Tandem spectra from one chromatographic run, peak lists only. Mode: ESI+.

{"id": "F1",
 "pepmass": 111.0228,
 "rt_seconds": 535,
 "data": {"97.012": 100, "89.005": 54, "98.964": 45, "111.024": 37}}

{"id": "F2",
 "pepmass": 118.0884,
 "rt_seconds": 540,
 "data": {"118.089": 100, "80.942": 16, "100.085": 13}}

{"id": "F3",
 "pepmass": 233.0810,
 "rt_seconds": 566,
 "data": {"233.081": 100, "190.899": 12, "229.163": 9, "191.133": 8, "231.254": 8, "137.134": 7, "122.966": 7, "160.848": 1}}

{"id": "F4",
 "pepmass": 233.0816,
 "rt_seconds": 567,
 "data": {"233.081": 100, "97.101": 16, "153.992": 15, "166.075": 14, "95.086": 13, "218.112": 12, "214.085": 12, "117.961": 12, "193.885": 9, "209.762": 8, "190.907": 7, "189.105": 4, "86.018": 1}}

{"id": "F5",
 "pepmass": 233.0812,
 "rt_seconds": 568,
 "data": {"233.081": 100, "190.902": 27, "217.103": 12, "186.129": 11, "217.135": 11, "192.113": 10, "96.922": 10, "99.044": 9, "179.136": 9, "208.919": 7}}

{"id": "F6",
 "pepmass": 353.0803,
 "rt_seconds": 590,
 "data": {"351.215": 100, "308.250": 47, "353.084": 40, "236.121": 39, "166.101": 36, "90.981": 30, "179.149": 29, "284.079": 29, "309.060": 29, "220.080": 27, "351.176": 26, "296.234": 25, "181.089": 24, "317.047": 23, "265.150": 21, "292.190": 19, "333.178": 18, "351.284": 18}}

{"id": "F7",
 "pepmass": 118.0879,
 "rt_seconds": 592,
 "data": {"118.088": 100, "114.960": 18, "100.115": 17}}

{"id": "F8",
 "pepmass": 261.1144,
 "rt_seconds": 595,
 "data": {"107.086": 100, "90.976": 74, "202.892": 72, "80.948": 68, "222.016": 60, "173.975": 58, "237.894": 56, "244.192": 56, "204.990": 51, "189.187": 40, "227.158": 40, "182.918": 31, "258.729": 25, "243.109": 22}}

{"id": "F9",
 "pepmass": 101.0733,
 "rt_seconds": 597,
 "data": {"101.073": 100, "89.005": 17, "84.093": 12, "98.075": 4}}

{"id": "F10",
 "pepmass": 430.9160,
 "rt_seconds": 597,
 "data": {"226.954": 100, "158.965": 55, "118.082": 47, "141.025": 34, "281.158": 34, "368.804": 33, "318.813": 32, "288.931": 31, "391.298": 31, "398.820": 31, "410.198": 31, "415.198": 31, "90.979": 30, "363.229": 30, "365.126": 30, "284.827": 29, "362.922": 28, "384.813": 28}}

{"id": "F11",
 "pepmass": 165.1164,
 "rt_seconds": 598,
 "data": {"165.115": 100, "84.961": 76, "148.092": 71, "144.000": 53, "124.094": 48, "125.989": 36, "120.082": 33, "125.074": 32, "117.966": 29, "153.962": 27, "107.081": 24, "116.978": 24, "136.086": 23, "102.953": 23, "141.959": 21, "160.981": 20, "162.009": 19, "138.993": 19}}

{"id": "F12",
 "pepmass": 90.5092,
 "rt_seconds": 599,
 "data": {"87.006": 100, "88.006": 73, "88.025": 31, "78.000": 24, "89.005": 21, "79.020": 9, "79.002": 8, "79.997": 5, "78.933": 5, "82.999": 4, "75.908": 4}}

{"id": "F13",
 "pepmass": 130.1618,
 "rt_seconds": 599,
 "data": {"130.162": 100, "111.023": 10, "113.967": 5, "111.970": 5, "86.100": 3, "88.955": 3, "76.941": 3, "118.973": 3, "124.969": 2, "120.971": 2, "116.974": 2, "117.961": 2, "103.952": 1}}

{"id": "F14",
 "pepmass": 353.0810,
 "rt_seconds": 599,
 "data": {"353.084": 100, "340.835": 17, "242.283": 17, "259.872": 16, "163.081": 15, "169.197": 15, "188.913": 15, "333.204": 15, "317.894": 15, "227.062": 15, "283.162": 15, "293.182": 14, "309.983": 14, "99.051": 14, "184.891": 14, "101.076": 13, "329.896": 13, "351.228": 13}}

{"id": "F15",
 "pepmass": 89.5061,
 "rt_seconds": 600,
 "data": {"87.004": 100, "77.998": 14, "88.003": 6, "79.017": 4}}

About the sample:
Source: Homo sapiens
Mass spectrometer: maXis
Preparation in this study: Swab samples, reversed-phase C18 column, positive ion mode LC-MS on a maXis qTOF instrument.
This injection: method: C18 column, positive mode, maXis; material: skin swab, head
Data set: Surferbiome Morocco
Repository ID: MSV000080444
